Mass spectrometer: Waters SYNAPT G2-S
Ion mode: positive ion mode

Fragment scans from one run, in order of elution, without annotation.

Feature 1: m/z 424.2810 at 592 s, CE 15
161.1330:22 174.9993:19 180.9506:32 185.8848:18 190.7975:31 224.8611:26 253.0816:19 254.2838:69 256.1505:24 269.9761:17 294.1308:39 315.0196:27 315.1655:18 316.7544:100 316.9897:18 326.6718:18 327.3712:27 334.2735:17 339.1486:43 365.1894:20 386.2446:24 387.0846:61 387.2435:26 389.0515:59 389.1880:29 405.3912:32 418.4885:29 422.7532:18

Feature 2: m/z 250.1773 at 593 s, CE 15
120.0813:61 123.0552:35 125.0680:37 135.0915:100 148.0859:41 150.0501:90 150.0560:29 151.1136:67 176.1478:31 184.8876:50 190.1229:31 191.0805:30 191.9948:33 195.0929:37 203.0561:33 205.1371:28 206.0825:37 237.1219:52 239.1407:31

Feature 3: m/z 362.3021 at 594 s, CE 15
178.9716:46 184.8917:84 203.0504:41 252.1644:70 259.2061:100 276.0506:41

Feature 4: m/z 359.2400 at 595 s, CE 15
103.1310:5 105.1204:8 115.9978:6 116.1579:6 135.0087:6 140.1406:9 161.1838:6 162.1517:5 164.0374:6 189.7709:5 206.0694:8 215.0889:10 240.9606:5 273.1881:8 279.7850:6 281.3417:6 282.0532:5 303.2055:7 322.1563:8 324.0325:6 330.3914:5 334.2049:5 335.0739:6 338.1270:7 342.7968:8 344.3361:5 357.2563:6 359.2418:100

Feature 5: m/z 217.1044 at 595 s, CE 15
115.0548:57 129.0714:73 129.0913:48 135.0925:32 137.1042:32 145.0794:77 147.0551:39 149.1101:48 150.0840:34 151.8606:86 155.8724:34 159.0541:47 159.0914:36 161.0921:100 161.1052:64 162.1016:39 172.0885:39 174.1269:48 177.0892:36 199.0027:34

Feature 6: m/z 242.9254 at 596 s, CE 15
105.1159:63 112.1156:31 122.0958:92 127.0516:50 135.0942:29 142.0641:46 152.0942:40 155.8810:31 160.1019:27 184.0857:37 186.1151:54 188.1299:100 205.0745:29 226.0754:31 229.1388:29 231.1975:46

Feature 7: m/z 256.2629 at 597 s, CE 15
114.0901:35 133.0646:54 133.8434:55 144.0799:100 148.0906:39 151.1077:39 167.9949:30 171.0000:29 171.1054:30 172.1092:50 174.0753:34 175.1069:43 175.1213:52 176.1105:52 177.0667:57 185.0869:46 186.0992:45 194.1940:27 201.1023:27 201.1436:28 213.1140:36 236.8454:43

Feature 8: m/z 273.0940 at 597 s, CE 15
109.0760:74 116.0474:79 131.0838:57 132.0560:57 134.0354:47 140.8943:52 141.0607:38 171.9831:60 172.0977:45 175.0620:33 176.9482:50 181.0856:88 188.0706:55 189.1446:95 201.1438:69 202.0866:100 216.8326:38 230.1894:40 232.0898:48 255.1961:55 273.0955:36

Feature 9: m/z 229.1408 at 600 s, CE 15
102.0917:40 117.0700:63 123.0795:83 142.0898:63 145.0903:46 149.0834:57 150.0562:59 160.1130:40 168.2002:43 169.0891:62 184.0853:100 200.1068:89 201.0460:74 214.2667:54 225.9918:46

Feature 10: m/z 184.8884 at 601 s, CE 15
130.0648:96 143.9749:71 144.0799:71 147.0913:100 158.0003:60 169.0744:89

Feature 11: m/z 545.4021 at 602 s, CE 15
106.9522:34 122.9230:97 122.9269:40 158.9638:27 184.8898:33 198.8640:42 200.8653:57 216.8344:34 218.8364:64 226.9487:50 249.0887:34 268.8564:23 274.7979:60 274.8635:41 275.1295:27 291.8936:27 309.2841:24 344.8103:34 352.9343:24 385.1529:27 388.8555:24 465.3742:33 475.9928:25 477.2764:31 503.3122:41 506.8969:50 513.2253:94 545.4005:100

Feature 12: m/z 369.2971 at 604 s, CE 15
164.9462:42 165.1637:67 173.0912:69 185.1048:50 257.1602:64 265.9687:56 282.2773:100 308.9499:50 326.3393:47 331.1866:50 367.6632:42 369.2969:42
